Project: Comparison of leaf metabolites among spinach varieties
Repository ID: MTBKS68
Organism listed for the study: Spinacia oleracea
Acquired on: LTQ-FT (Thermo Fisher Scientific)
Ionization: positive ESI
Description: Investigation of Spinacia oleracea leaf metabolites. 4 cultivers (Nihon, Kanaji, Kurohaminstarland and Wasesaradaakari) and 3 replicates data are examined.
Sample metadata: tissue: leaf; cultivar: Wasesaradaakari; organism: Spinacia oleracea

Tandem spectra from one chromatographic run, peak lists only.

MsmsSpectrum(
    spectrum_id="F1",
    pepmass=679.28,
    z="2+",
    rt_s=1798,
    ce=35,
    mzs=np.array([647.19, 661.45, 629.08, 523.20, 522.00, 359.22, 464.36, 287.13, 443.36, 537.70, 633.33, 1208.02, 337.22, 306.31, 565.47, 585.21, 492.18, 372.23]),
    intensities=np.array([1.00, 0.43, 0.32, 0.32, 0.25, 0.18, 0.18, 0.15, 0.15, 0.15, 0.15, 0.11, 0.11, 0.11, 0.10, 0.09, 0.09, 0.08])
)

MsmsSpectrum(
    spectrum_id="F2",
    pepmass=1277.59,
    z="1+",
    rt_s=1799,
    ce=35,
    mzs=np.array([1252.21, 1239.77, 638.89, 792.37, 803.34, 1277.93]),
    intensities=np.array([1.00, 0.83, 0.19, 0.11, 0.10, 0.08])
)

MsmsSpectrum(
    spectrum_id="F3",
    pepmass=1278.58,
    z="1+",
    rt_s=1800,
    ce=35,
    mzs=np.array([593.04]),
    intensities=np.array([1.00])
)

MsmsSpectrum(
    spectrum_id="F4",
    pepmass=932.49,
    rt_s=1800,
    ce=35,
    mzs=np.array([898.74, 837.12, 874.98, 790.53, 861.60, 899.40, 918.72, 713.98, 688.82, 757.51, 880.51, 666.23, 769.79, 821.22, 896.78, 912.10, 681.70, 842.20]),
    intensities=np.array([1.00, 0.23, 0.15, 0.14, 0.14, 0.13, 0.13, 0.13, 0.12, 0.12, 0.11, 0.10, 0.10, 0.09, 0.08, 0.08, 0.07, 0.07])
)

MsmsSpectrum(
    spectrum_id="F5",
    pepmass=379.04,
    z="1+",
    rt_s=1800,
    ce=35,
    mzs=np.array([310.95, 309.99]),
    intensities=np.array([1.00, 0.31])
)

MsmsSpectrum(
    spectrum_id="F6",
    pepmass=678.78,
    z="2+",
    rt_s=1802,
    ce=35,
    mzs=np.array([660.11, 646.24, 566.59, 642.43, 336.32, 502.15, 348.16, 534.37, 647.09, 344.02, 359.38, 376.18, 602.84, 703.39, 660.96, 508.50, 796.19, 614.47]),
    intensities=np.array([1.00, 0.84, 0.64, 0.39, 0.38, 0.35, 0.31, 0.30, 0.29, 0.29, 0.27, 0.25, 0.23, 0.23, 0.22, 0.20, 0.20, 0.18])
)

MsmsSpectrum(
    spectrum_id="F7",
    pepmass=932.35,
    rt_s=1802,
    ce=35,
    mzs=np.array([860.65, 898.69, 899.29, 776.16, 892.97, 877.95, 799.54, 917.83, 861.36, 852.01, 640.98, 827.88, 837.19, 597.22, 767.43, 914.42, 688.74, 846.36]),
    intensities=np.array([1.00, 0.82, 0.34, 0.21, 0.18, 0.17, 0.16, 0.14, 0.13, 0.13, 0.12, 0.10, 0.09, 0.09, 0.09, 0.08, 0.07, 0.07])
)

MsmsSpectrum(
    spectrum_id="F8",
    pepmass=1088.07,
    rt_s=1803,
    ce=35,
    mzs=np.array([898.89, 861.18, 917.93, 766.71, 1028.84, 986.08, 1021.47, 799.69, 1022.27, 831.66, 828.27, 856.16, 912.00, 918.63, 814.24, 1052.92, 1047.29, 733.41]),
    intensities=np.array([1.00, 0.80, 0.71, 0.46, 0.41, 0.37, 0.24, 0.23, 0.23, 0.23, 0.22, 0.21, 0.21, 0.20, 0.20, 0.19, 0.18, 0.17])
)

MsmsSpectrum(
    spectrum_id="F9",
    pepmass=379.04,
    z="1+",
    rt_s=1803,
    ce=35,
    mzs=np.array([310.95, 309.98]),
    intensities=np.array([1.00, 0.31])
)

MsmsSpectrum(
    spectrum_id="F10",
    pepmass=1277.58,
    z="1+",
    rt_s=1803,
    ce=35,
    mzs=np.array([1259.07, 818.23]),
    intensities=np.array([1.00, 0.53])
)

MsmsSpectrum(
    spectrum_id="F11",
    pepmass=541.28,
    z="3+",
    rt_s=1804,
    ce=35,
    mzs=np.array([736.51, 491.31, 509.65, 679.96, 497.87, 525.65, 482.05]),
    intensities=np.array([1.00, 0.10, 0.08, 0.05, 0.05, 0.03, 0.03])
)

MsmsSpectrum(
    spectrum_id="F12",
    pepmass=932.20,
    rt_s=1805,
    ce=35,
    mzs=np.array([898.53, 899.16, 799.60, 837.70, 861.49, 860.86, 884.48, 842.51, 793.61, 865.55, 828.70, 694.89, 828.02, 822.32, 855.29, 831.82, 896.42, 905.65]),
    intensities=np.array([1.00, 0.67, 0.28, 0.22, 0.18, 0.18, 0.16, 0.15, 0.14, 0.13, 0.11, 0.11, 0.10, 0.10, 0.10, 0.10, 0.10, 0.10])
)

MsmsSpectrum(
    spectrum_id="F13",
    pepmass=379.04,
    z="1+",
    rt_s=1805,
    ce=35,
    mzs=np.array([310.95, 310.06]),
    intensities=np.array([1.00, 0.41])
)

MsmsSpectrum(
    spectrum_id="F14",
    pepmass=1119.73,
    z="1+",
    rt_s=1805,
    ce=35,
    mzs=np.array([560.93, 1080.89, 1086.52, 1101.73, 951.08, 829.93, 879.72]),
    intensities=np.array([1.00, 0.59, 0.40, 0.37, 0.24, 0.13, 0.10])
)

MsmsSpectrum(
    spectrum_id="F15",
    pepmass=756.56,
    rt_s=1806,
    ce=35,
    mzs=np.array([330.22, 314.11, 329.26, 609.41, 496.21, 573.65, 633.89, 624.39, 657.53, 729.68, 739.90, 427.01, 251.33, 738.18, 534.31, 632.31, 670.24, 570.40]),
    intensities=np.array([1.00, 0.55, 0.39, 0.23, 0.22, 0.22, 0.20, 0.19, 0.18, 0.16, 0.16, 0.16, 0.14, 0.13, 0.13, 0.12, 0.12, 0.11])
)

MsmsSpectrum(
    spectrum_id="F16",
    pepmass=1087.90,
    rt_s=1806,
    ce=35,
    mzs=np.array([898.63, 917.66, 861.31, 1042.15, 860.46, 1029.04, 790.28, 1067.77, 794.70, 771.65, 1047.07, 864.10, 741.69, 846.90, 979.87, 800.21, 828.31, 985.79]),
    intensities=np.array([1.00, 0.79, 0.67, 0.42, 0.33, 0.26, 0.24, 0.23, 0.22, 0.21, 0.21, 0.20, 0.20, 0.15, 0.14, 0.14, 0.13, 0.13])
)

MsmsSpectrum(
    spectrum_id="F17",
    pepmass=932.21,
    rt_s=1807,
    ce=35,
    mzs=np.array([861.11, 898.65, 837.21, 799.66, 766.35, 880.20, 859.30, 860.08, 837.98, 865.74, 862.09, 828.15, 812.05, 899.62, 892.94, 747.50, 794.94, 851.15]),
    intensities=np.array([1.00, 0.91, 0.34, 0.33, 0.21, 0.15, 0.14, 0.14, 0.14, 0.14, 0.12, 0.11, 0.10, 0.09, 0.09, 0.09, 0.08, 0.08])
)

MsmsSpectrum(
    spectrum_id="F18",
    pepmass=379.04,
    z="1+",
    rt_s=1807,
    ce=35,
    mzs=np.array([310.98, 310.01]),
    intensities=np.array([1.00, 0.31])
)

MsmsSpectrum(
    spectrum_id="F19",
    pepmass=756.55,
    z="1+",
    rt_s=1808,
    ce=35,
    mzs=np.array([500.41, 496.47, 553.41, 329.34, 478.17, 609.28, 329.95, 315.03, 720.16, 241.42, 701.45, 287.08, 368.21, 615.42, 664.40, 738.29, 251.01, 617.18]),
    intensities=np.array([1.00, 0.76, 0.65, 0.51, 0.51, 0.50, 0.42, 0.34, 0.34, 0.31, 0.30, 0.28, 0.22, 0.17, 0.17, 0.14, 0.14, 0.12])
)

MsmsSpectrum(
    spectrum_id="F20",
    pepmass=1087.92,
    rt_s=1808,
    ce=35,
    mzs=np.array([861.04, 898.49, 979.96, 837.23, 899.22, 866.30, 889.27, 911.67, 828.25, 1028.77, 846.78, 917.70, 919.22, 471.49, 907.29, 856.15, 700.44, 969.15]),
    intensities=np.array([1.00, 0.91, 0.45, 0.43, 0.39, 0.34, 0.33, 0.29, 0.29, 0.25, 0.22, 0.22, 0.15, 0.14, 0.14, 0.13, 0.13, 0.13])
)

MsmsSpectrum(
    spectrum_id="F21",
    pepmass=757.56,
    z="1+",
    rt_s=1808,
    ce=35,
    mzs=np.array([739.20, 713.31, 711.14, 514.11, 359.24, 537.20, 643.17, 585.47, 330.07, 511.58, 622.81, 329.06, 636.65, 497.60, 679.97, 680.96, 325.31, 248.76]),
    intensities=np.array([1.00, 0.31, 0.30, 0.25, 0.22, 0.22, 0.22, 0.21, 0.20, 0.20, 0.19, 0.15, 0.15, 0.15, 0.13, 0.12, 0.10, 0.09])
)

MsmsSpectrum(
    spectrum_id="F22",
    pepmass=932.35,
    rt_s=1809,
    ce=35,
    mzs=np.array([860.74, 898.71, 896.98, 911.52, 718.32, 805.03, 846.36, 488.79, 454.38, 851.60, 828.43, 608.34, 645.89, 695.10, 837.47, 734.41, 830.09, 859.60]),
    intensities=np.array([1.00, 0.86, 0.70, 0.61, 0.57, 0.56, 0.47, 0.35, 0.35, 0.35, 0.29, 0.26, 0.25, 0.25, 0.25, 0.24, 0.22, 0.21])
)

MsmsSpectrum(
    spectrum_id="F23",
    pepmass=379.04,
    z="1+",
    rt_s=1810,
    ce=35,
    mzs=np.array([311.00, 309.99]),
    intensities=np.array([1.00, 0.31])
)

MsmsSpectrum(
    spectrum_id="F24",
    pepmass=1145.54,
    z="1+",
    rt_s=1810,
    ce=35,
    mzs=np.array([1087.18, 1085.51, 983.35, 949.95, 1106.17, 1101.88]),
    intensities=np.array([1.00, 0.75, 0.47, 0.45, 0.43, 0.39])
)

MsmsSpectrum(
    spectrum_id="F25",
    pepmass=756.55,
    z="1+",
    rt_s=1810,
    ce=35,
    mzs=np.array([553.46, 724.00, 329.12, 478.87, 496.41, 380.04, 690.20, 314.22, 658.58, 446.03, 519.45, 638.42, 483.34, 500.30, 739.31, 330.42, 593.78, 615.73]),
    intensities=np.array([1.00, 0.48, 0.47, 0.45, 0.45, 0.36, 0.34, 0.32, 0.32, 0.31, 0.29, 0.29, 0.29, 0.25, 0.23, 0.23, 0.22, 0.22])
)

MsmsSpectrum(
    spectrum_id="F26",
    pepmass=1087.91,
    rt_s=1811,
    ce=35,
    mzs=np.array([898.64, 828.11, 861.37, 865.52, 747.39, 799.86, 917.91, 766.34, 1028.87, 1051.04, 985.06, 814.44, 931.89, 860.73, 970.01, 1069.68, 899.38, 560.25]),
    intensities=np.array([1.00, 0.85, 0.65, 0.49, 0.37, 0.27, 0.26, 0.24, 0.21, 0.19, 0.19, 0.18, 0.17, 0.17, 0.16, 0.16, 0.15, 0.15])
)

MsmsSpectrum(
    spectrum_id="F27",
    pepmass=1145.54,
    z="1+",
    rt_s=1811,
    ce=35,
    mzs=np.array([1087.84]),
    intensities=np.array([1.00])
)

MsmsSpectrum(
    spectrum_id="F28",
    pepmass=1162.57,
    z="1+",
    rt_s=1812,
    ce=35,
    mzs=np.array([1062.03, 1133.37]),
    intensities=np.array([1.00, 0.66])
)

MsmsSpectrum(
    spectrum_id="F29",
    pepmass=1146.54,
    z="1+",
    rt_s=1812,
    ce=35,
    mzs=np.array([1102.02, 1128.30]),
    intensities=np.array([1.00, 0.62])
)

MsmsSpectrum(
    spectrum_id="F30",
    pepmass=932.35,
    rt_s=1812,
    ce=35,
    mzs=np.array([880.00, 861.12, 823.14, 747.65, 898.49, 645.89, 787.32, 899.43, 890.15, 470.47, 918.55, 789.77, 911.35, 733.10, 821.86, 884.73, 355.25]),
    intensities=np.array([1.00, 0.90, 0.71, 0.64, 0.52, 0.46, 0.44, 0.43, 0.42, 0.41, 0.40, 0.38, 0.38, 0.37, 0.33, 0.23, 0.20])
)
